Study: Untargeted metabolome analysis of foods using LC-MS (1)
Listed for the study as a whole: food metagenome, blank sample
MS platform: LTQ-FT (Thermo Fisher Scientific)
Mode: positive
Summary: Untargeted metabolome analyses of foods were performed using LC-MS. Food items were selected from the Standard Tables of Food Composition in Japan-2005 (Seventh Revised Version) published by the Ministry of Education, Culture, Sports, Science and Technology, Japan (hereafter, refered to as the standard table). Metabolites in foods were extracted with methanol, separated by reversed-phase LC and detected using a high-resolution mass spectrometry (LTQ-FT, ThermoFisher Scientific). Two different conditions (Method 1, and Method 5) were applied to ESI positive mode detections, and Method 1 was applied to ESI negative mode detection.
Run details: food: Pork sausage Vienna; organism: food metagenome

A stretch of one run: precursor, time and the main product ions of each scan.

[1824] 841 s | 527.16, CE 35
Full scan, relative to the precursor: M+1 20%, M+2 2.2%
305.1042 37
347.1548 579
348.1484 27
365.1572 999
366.1160 55
407.2222 26
467.2284 330
509.2069 203

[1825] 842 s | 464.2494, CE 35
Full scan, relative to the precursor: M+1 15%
213.0643 39
310.2505 999
349.3079 67

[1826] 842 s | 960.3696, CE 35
289.0118 55
325.0762 799
469.1761 280
485.8812 294
487.0742 999
524.1224 139
527.9800 68
531.6973 207
612.4187 63
617.3878 219
647.7990 72
648.8824 535
712.4703 198
746.9199 105
807.1750 68
811.0817 465
828.6990 541
830.9008 161
845.7010 119
862.7841 359
899.9811 281
937.7026 282
942.0573 96
943.5137 79

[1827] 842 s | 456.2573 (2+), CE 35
213.1494 42
254.2321 322
255.3780 21
301.7618 35
310.2466 170
350.2900 176
350.9167 71
398.9723 999
407.3206 110
408.4128 21
438.1809 38
447.3877 58
505.4391 176
506.4539 30
602.4330 366
603.5439 67
658.4685 557
659.5532 136
699.4599 177
700.4489 51

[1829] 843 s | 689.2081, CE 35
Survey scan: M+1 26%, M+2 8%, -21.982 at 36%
347.1827 307
365.2857 369
467.2502 46
509.2643 595
510.2890 23
527.3224 999
528.3217 60
569.2708 31
629.3054 487
630.3165 60
671.2399 107
672.2984 22

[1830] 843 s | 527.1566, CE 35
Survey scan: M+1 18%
305.1376 48
347.1885 560
365.2621 999
366.1957 44
407.3247 35
467.2530 315
468.2694 22
509.2521 149

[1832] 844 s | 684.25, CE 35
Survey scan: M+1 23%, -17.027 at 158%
217.2778 126
232.2163 57
325.0362 88
341.2858 75
365.0520 129
400.1807 257
413.0471 81
415.3302 66
435.1982 50
439.0808 158
470.0845 50
498.2891 104
500.6799 103
526.9631 34
528.1948 101
531.4921 324
536.9643 94
549.9919 88
554.9308 69
566.0530 47
568.2869 47
574.2017 87
586.2177 987
624.0950 142
629.1147 170
630.6133 46
648.6131 999
665.7393 483
666.7309 216
672.9246 252
681.0278 317

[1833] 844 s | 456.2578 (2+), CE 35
195.1554 28
213.2403 51
254.2365 290
255.3275 29
301.6650 30
310.1993 213
311.3780 22
350.3707 257
398.9540 999
407.2632 137
408.2485 27
447.3132 57
505.3383 170
506.5325 50
561.4037 23
602.4122 378
603.5121 110
658.4434 591
659.5197 154
699.4878 176
700.5513 59

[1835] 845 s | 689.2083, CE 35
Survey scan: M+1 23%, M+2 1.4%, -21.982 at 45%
347.1506 156
365.2377 310
467.4132 44
509.1919 467
510.3411 42
527.2684 999
528.3304 77
569.3575 28
629.3031 429
630.2661 62
671.3789 39
672.6913 56

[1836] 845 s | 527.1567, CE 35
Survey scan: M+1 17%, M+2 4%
305.1174 26
347.1765 565
348.1660 22
365.1354 999
366.2171 35
467.3049 356
468.3726 39
509.2175 167
510.3031 21

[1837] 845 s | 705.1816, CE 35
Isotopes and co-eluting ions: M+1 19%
206.9389 28
219.1493 159
228.9757 111
361.9711 28
363.1573 229
381.1129 107
453.3301 162
494.6949 216
496.2700 116
504.0771 175
510.0637 124
516.5086 62
525.5322 120
527.5624 600
528.9102 28
540.4786 51
543.1547 361
555.2095 196
558.7453 230
559.3739 126
572.0686 151
573.4788 442
584.7648 90
585.3943 37
586.8444 289
594.2742 42
607.0503 161
609.1021 345
645.2044 429
647.1478 140
667.1428 466
669.2716 335
672.9832 93
673.6945 70
687.2880 999
688.0335 69

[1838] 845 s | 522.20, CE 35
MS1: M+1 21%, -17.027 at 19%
325.0143 478
342.3651 54
360.1577 66
373.2371 47
393.1310 54
432.9591 29
462.3022 33
483.9800 32
485.5372 43
486.3347 333
486.9451 999
503.2044 54
504.0807 245
504.8883 671
510.4874 41

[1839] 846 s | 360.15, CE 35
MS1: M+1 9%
162.8905 32
288.8411 27
324.1975 63
325.0175 999
342.1550 112
343.0268 96

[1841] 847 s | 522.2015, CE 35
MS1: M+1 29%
302.8408 40
325.0121 319
342.3514 47
342.9800 23
373.0245 31
392.8574 51
407.4412 84
423.9344 93
432.2688 36
434.3353 22
462.8198 34
464.1171 38
468.3879 21
486.1419 204
486.9082 999
495.3245 37
504.2389 176
504.8829 483
509.7668 29

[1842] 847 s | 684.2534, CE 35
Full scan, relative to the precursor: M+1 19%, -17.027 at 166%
288.7621 64
324.9730 102
342.1231 181
360.3104 154
368.0470 44
416.1495 61
424.0585 48
428.9506 83
471.3995 61
487.2437 189
491.7916 209
497.3752 157
522.0088 38
524.5547 51
528.4076 60
536.8638 51
537.9763 114
544.4957 177
548.3552 28
553.0513 151
556.2745 36
562.3778 66
567.4678 89
586.1938 474
606.1819 100
607.0905 96
617.3090 144
624.1129 50
641.8823 85
648.0676 189
648.9525 999
649.6437 104
665.8329 45
666.8865 739
675.2501 73
678.0733 27

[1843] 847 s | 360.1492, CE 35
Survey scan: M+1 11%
162.9795 27
288.9471 32
324.9946 999
342.2460 99
342.9622 59

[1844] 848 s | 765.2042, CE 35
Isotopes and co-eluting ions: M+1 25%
324.7933 191
365.2048 90
380.0613 64
423.1027 726
432.2574 68
444.9916 42
457.1578 48
487.0119 390
504.8672 116
516.8486 41
524.1906 51
527.1499 281
549.2591 60
588.4041 48
592.0224 188
592.6456 31
603.1187 51
607.1110 35
614.1943 97
617.9192 54
619.0078 96
630.5921 121
636.2219 375
645.2952 53
648.4987 101
649.2599 255
656.3146 79
665.6415 252
666.9766 742
672.0754 121
689.3264 999
705.5314 220
706.4103 82
707.2237 44
728.9660 241
747.2266 30

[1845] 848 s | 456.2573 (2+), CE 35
195.1678 35
213.1450 48
254.1092 338
255.1670 31
302.1933 39
310.1622 267
350.3935 270
351.3298 24
398.9460 999
407.2967 116
408.3206 41
447.2899 60
447.9389 24
505.3637 161
506.3018 22
602.4540 362
603.4389 117
658.4109 574
659.5723 169
699.5257 200
700.5306 90

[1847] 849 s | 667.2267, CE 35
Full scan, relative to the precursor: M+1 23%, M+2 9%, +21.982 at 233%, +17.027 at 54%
324.9575 47
370.8943 22
486.7647 58
514.2775 57
561.1270 27
569.5266 26
587.3288 34
607.0883 21
648.9740 189
650.2307 999
656.2200 22

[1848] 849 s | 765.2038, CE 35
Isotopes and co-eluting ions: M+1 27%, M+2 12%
225.0417 34
324.9477 253
365.2150 53
402.9208 76
405.3518 53
423.0619 329
445.2152 26
468.8104 88
486.8367 492
494.7273 63
501.3406 97
504.5638 93
505.1915 132
527.3239 260
549.0942 91
565.1420 48
573.2327 77
585.1806 51
602.8948 23
607.3563 166
612.4072 67
617.3220 156
622.9964 48
648.8362 436
650.4108 26
666.9540 898
670.2318 61
689.3589 999
691.4193 505
698.3488 156
705.2711 351
707.4078 146
718.7451 23
728.9083 26
732.7432 154
747.1811 92

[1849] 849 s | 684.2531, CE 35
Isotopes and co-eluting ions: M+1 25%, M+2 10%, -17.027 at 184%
274.1940 97
325.0511 372
360.0398 105
387.7291 208
392.9840 141
416.2134 27
424.1274 237
428.7987 138
430.9049 76
437.5229 73
439.2820 179
452.2270 106
478.9753 32
486.5728 241
487.2086 273
504.3054 158
509.9175 98
514.1471 107
518.3056 199
528.1812 216
538.7548 191
552.1024 119
556.3880 53
585.7711 999
587.6229 101
609.9930 96
617.0226 369
638.2866 247
640.2053 152
648.2687 572
648.8805 746
651.7067 333
666.2475 587
666.8898 29
667.6014 105
674.5980 429

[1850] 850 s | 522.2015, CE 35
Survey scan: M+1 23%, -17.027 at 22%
241.0903 26
308.1817 61
324.8474 440
356.2715 22
360.0053 68
367.2731 29
391.1132 37
393.1810 23
401.1707 22
424.1323 76
433.3059 22
486.1005 320
486.7607 999
493.5071 48
503.7859 233
504.8914 524
505.5141 22

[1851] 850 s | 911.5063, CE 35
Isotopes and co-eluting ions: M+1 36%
310.0432 32
349.2791 22
407.2302 50
505.3743 51
561.3768 51
658.4034 270
659.3633 24
717.6913 24
753.3199 36
755.4160 227
756.5372 25
796.5695 55
797.5285 134
814.5615 458
815.5333 31
851.4974 83
852.6056 42
869.4542 25
876.5351 30
893.6099 711
894.6298 999
895.6395 49

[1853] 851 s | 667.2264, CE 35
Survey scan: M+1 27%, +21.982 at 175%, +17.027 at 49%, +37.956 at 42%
325.1785 34
349.1417 46
486.8921 137
513.9427 133
522.1517 39
569.9125 50
601.4043 45
630.8655 23
649.6301 181
650.3065 999

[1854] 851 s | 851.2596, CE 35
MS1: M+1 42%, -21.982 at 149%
347.1087 140
365.2181 53
467.2896 34
509.2399 537
510.3583 26
527.2368 557
528.3366 31
629.3832 114
671.3303 640
672.3670 65
689.2962 999
690.2266 79
731.3947 108
791.3344 842
792.4792 102
803.3177 27
833.3708 140

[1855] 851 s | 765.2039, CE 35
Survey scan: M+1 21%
293.1227 26
325.0274 69
365.1991 60
393.1353 45
422.8752 121
445.0636 36
475.2864 46
486.7824 333
505.0999 32
525.5643 89
527.3455 48
543.0992 21
546.9160 77
584.1779 68
588.1916 63
605.1804 37
607.2343 84
628.9418 40
647.3861 72
648.8649 168
666.6447 194
689.3278 999
691.4105 184
705.4809 238
707.6651 32
719.7430 125
729.2501 114
747.2080 133
750.8776 84

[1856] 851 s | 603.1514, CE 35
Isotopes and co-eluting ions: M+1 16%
229.2465 53
261.0070 95
288.9771 72
307.0076 86
325.0644 535
342.9727 111
365.2101 90
366.9111 38
384.0759 34
422.8154 361
423.4334 51
431.0770 42
440.8648 56
446.4646 58
467.3232 23
472.0259 39
474.3629 22
476.8301 46
486.7528 999
489.5245 40
504.8270 315
512.8441 32
527.2359 363
528.3619 139
529.1932 52
537.9641 42
543.2977 127
544.3225 61
545.2401 27
557.3755 21
567.2114 231
585.0533 678
594.2997 33

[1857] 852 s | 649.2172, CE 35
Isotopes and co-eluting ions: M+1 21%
305.0375 228
307.2605 239
325.3454 84
420.1136 143
441.1844 185
469.2576 93
487.6961 250
508.3747 200
527.3140 546
529.2282 999
534.2230 53
551.1073 854
554.2974 280
558.8747 562
602.8511 143
611.0574 133
613.1561 139
620.1230 223
631.1928 396

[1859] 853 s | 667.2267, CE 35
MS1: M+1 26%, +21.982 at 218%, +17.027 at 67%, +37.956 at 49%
324.9707 30
342.6613 25
348.1574 44
473.9531 21
487.0295 84
504.6775 39
513.0563 22
514.0222 47
518.2609 29
520.1883 22
530.6494 45
531.3174 29
556.8062 33
559.9755 25
569.1251 26
602.5447 23
631.4346 20
648.6769 103
649.5989 208
650.2615 999

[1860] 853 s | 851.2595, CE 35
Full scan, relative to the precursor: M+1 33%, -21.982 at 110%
347.1972 146
365.2876 77
467.3181 40
509.2258 560
510.3071 43
527.2348 551
528.2852 23
629.2963 132
671.3001 626
672.3576 39
689.3342 999
690.3659 88
731.4335 91
791.3546 848
792.2442 62
833.3003 109

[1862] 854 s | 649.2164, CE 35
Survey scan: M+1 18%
202.8890 27
223.0416 54
270.9720 22
298.3342 62
304.9605 39
305.9360 43
306.9937 29
371.7262 69
377.3315 32
388.9575 43
396.6641 224
466.4077 63
469.2050 38
486.9608 331
493.3410 21
503.1819 253
513.9875 273
524.2740 62
529.2510 999
535.3249 42
543.2465 35
551.1863 80
558.9289 146
611.2802 34
613.4348 106
629.3030 27
630.5282 90
631.2740 22
634.9705 25

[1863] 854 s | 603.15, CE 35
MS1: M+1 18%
243.0189 23
260.1738 53
261.0168 92
265.2876 53
288.9883 38
320.2427 24
324.9499 812
342.8895 94
350.3358 35
384.0385 45
399.2926 34
422.8817 161
440.9738 71
445.1971 42
456.3041 41
457.2986 27
462.0393 41
473.9811 52
486.2159 144
486.9616 999
500.1907 74
504.4390 90
505.0920 376
527.3416 451
528.4133 28
529.4873 101
541.0629 30
543.2453 141
544.2160 90
545.7230 49
565.2316 23
567.1321 142
574.5278 34
584.2969 120
585.0524 460
586.3948 30

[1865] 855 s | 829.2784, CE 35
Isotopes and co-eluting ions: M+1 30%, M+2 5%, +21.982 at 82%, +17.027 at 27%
240.1937 352
481.1166 280
486.6916 254
512.8389 221
535.5873 115
563.3112 73
579.0126 303
628.3657 173
649.0569 999
731.2405 400
792.9734 606

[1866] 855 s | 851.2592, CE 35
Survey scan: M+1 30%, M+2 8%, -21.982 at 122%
347.1474 111
365.1634 73
467.1932 44
509.3232 470
510.3212 41
527.2861 491
528.3411 42
629.3329 104
671.3245 628
672.1980 34
689.2982 999
690.2733 81
731.3273 76
791.3611 795
792.2419 90
833.3218 126

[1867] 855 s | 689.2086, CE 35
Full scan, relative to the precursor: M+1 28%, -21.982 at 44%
347.1595 218
348.1498 56
365.1877 379
366.2317 72
467.1980 34
509.2548 444
510.3557 144
527.2082 999
528.3212 297
629.3000 282
630.3514 85
671.2883 45
672.3326 21

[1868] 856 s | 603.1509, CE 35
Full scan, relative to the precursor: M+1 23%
260.9599 326
270.3227 30
289.1838 31
325.0603 999
342.8792 117
345.3093 66
349.2032 21
365.3242 93
381.2573 37
384.2258 73
422.9819 417
439.2183 35
440.9578 190
445.6646 57
451.1016 24
468.9031 100
472.4300 141
474.1714 33
487.3006 174
488.1084 117
489.4744 67
493.2719 57
504.9077 479
520.8430 54
527.3389 580
528.1717 137
528.7847 51
529.3969 122
537.0046 83
543.2679 237
544.7160 107
559.1857 29
561.5151 42
567.1443 240
584.7421 563
585.4381 43

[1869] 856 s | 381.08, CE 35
172.9771 30
201.0760 20
219.0819 72
249.0725 999
250.1005 116
251.1923 29
266.3124 31
269.1326 30
298.0602 29
307.7419 27
335.1055 38
337.1473 38
344.2040 22
355.7030 38
358.4012 22
362.1667 155
363.1350 96
364.1999 26

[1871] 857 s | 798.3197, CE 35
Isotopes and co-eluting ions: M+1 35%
252.9675 24
270.9890 28
288.8779 88
324.9442 999
486.2744 96
486.8748 560
504.9120 30
648.7281 77
666.8669 51
780.1866 33

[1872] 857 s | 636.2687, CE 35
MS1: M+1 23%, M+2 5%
270.9462 66
288.8430 107
324.9817 999
447.2028 26
474.0999 25
486.2089 24
486.9331 125
538.2618 34
618.1103 133
626.7442 46

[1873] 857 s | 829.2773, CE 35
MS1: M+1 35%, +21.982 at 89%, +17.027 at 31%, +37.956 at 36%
306.9669 329
418.7645 69
486.9999 937
492.3312 301
546.6195 200
547.4002 206
579.9532 398
689.4886 133
709.2968 164
731.0555 151
737.8120 111
780.0871 606
811.0058 478
819.8823 999
